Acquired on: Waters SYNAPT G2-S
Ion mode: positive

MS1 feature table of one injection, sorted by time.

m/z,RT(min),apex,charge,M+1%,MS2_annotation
1021.570,14.12,3.5e3,-,-,
523.283,14.12,1.9e3,1,43,
1054.561,14.12,1.2e3,1,29,
1059.516,14.12,7.5e2,-,-,
606.213,14.12,5.7e2,1,47,
540.258,14.12,5.7e2,-,-,
466.279,14.12,1.1e4,1,19,
483.291,14.12,7.0e3,-,-,
501.301,14.12,5.9e3,-,-,
1023.570,14.12,1.2e3,-,-,
538.246,14.13,1.0e4,1,31,
1038.547,14.13,1.1e3,-,-,
544.261,14.13,1.1e3,-,-,
502.224,14.13,9.2e2,-,-,
1055.509,14.13,7.4e2,-,-,
536.205,14.13,7.0e2,1,51,
518.188,14.13,6.6e2,1,28,
465.281,14.13,4.8e4,-,-,
482.288,14.13,3.1e4,-,-,
1000.593,14.13,1.4e4,-,-,
339.265,14.13,3.1e3,1,28,
484.289,14.13,2.1e3,-,-,
502.299,14.13,1.9e3,-,-,
1002.592,14.13,1.7e3,-,-,
321.255,14.13,1.4e3,-,-,
1053.504,14.13,1.3e3,-,-,
486.259,14.13,1.3e3,-,-,
382.201,14.13,5.8e2,-,-,
517.325,14.13,5.3e2,-,-,
504.270,14.14,1.5e3,-,-,
554.216,14.14,1.0e3,1,29,
591.246,14.15,5.3e2,-,-,
1016.616,14.15,8.3e2,-,-,
500.298,14.15,2.6e4,-,-,
999.590,14.15,2.6e4,-,-,
522.280,14.15,7.8e3,-,-,
1001.593,14.15,5.7e3,-,-,
535.199,14.15,2.7e3,-,-,
1052.502,14.15,1.5e3,1,47,
540.247,14.15,1.1e3,-,-,
556.217,14.15,5.6e2,-,-,
1037.538,14.16,2.5e3,1,49,
1022.574,14.16,1.8e3,-,-,
397.266,14.16,7.7e2,-,-,
354.169,14.16,5.7e2,1,34,
505.271,14.16,5.5e2,-,-,
1055.563,14.17,9.4e2,-,-,
211.146,14.17,9.3e2,-,-,
517.188,14.17,1.1e3,-,-,
1023.576,14.18,7.4e2,-,-,
297.218,14.18,5.7e2,-,-,
229.156,14.19,5.5e2,-,-,
467.279,14.19,1.5e3,-,-,
518.194,14.19,1.0e3,-,-,
322.257,14.19,5.2e2,-,-,
540.256,14.19,5.3e2,-,-,
553.210,14.26,5.9e2,-,-,
502.307,14.28,1.0e3,-,-,
536.202,14.28,9.5e2,-,-,
524.279,14.29,5.7e2,-,-,
606.211,14.29,5.3e2,-,-,
606.215,14.33,5.6e2,1,42,
1001.604,14.34,5.4e2,-,-,
484.292,14.35,8.9e2,-,-,
504.271,14.36,8.3e2,-,-,
471.316,14.41,8.1e2,1,38,
489.327,14.41,1.2e3,-,-,
523.284,14.41,9.9e2,1,25,
396.540,14.42,7.1e2,-,-,
137.986,14.42,5.2e2,-,-,
411.016,14.42,9.6e2,1,34,
999.595,14.44,8.5e2,-,-,
84.959,14.49,6.1e2,-,-,
466.284,14.57,5.8e2,-,-,
411.016,14.58,9.1e2,-,-,
522.281,14.63,5.9e2,-,-,
411.011,14.64,5.4e2,-,-,
482.292,14.68,5.4e2,-,-,
396.539,14.74,7.3e2,-,-,
437.471,14.88,5.9e2,-,-,
396.538,14.90,5.3e2,-,-,
396.538,14.98,6.7e2,-,-,
411.015,14.99,1.1e3,-,-,
396.539,15.02,7.8e2,2,32,
128.061,15.10,1.3e3,-,-,
141.069,15.10,1.0e3,-,-,
209.130,15.10,9.9e2,1,26,
142.076,15.10,7.5e2,-,-,
157.100,15.10,6.7e2,1,18,
855.513,15.10,6.3e2,1,82,
444.190,15.10,5.8e2,-,-,
355.260,15.12,1.8e5,1,23,
817.573,15.12,6.1e4,1,50,
373.270,15.12,5.4e4,1,20,
834.600,15.12,3.3e4,1,49,C48H84NO10+
426.317,15.12,2.1e4,1,22,
431.272,15.12,9.8e3,1,24,
337.249,15.12,5.1e3,1,22,
839.555,15.12,4.8e3,1,51,C48H80NaO10+
447.240,15.12,3.7e3,1,17,
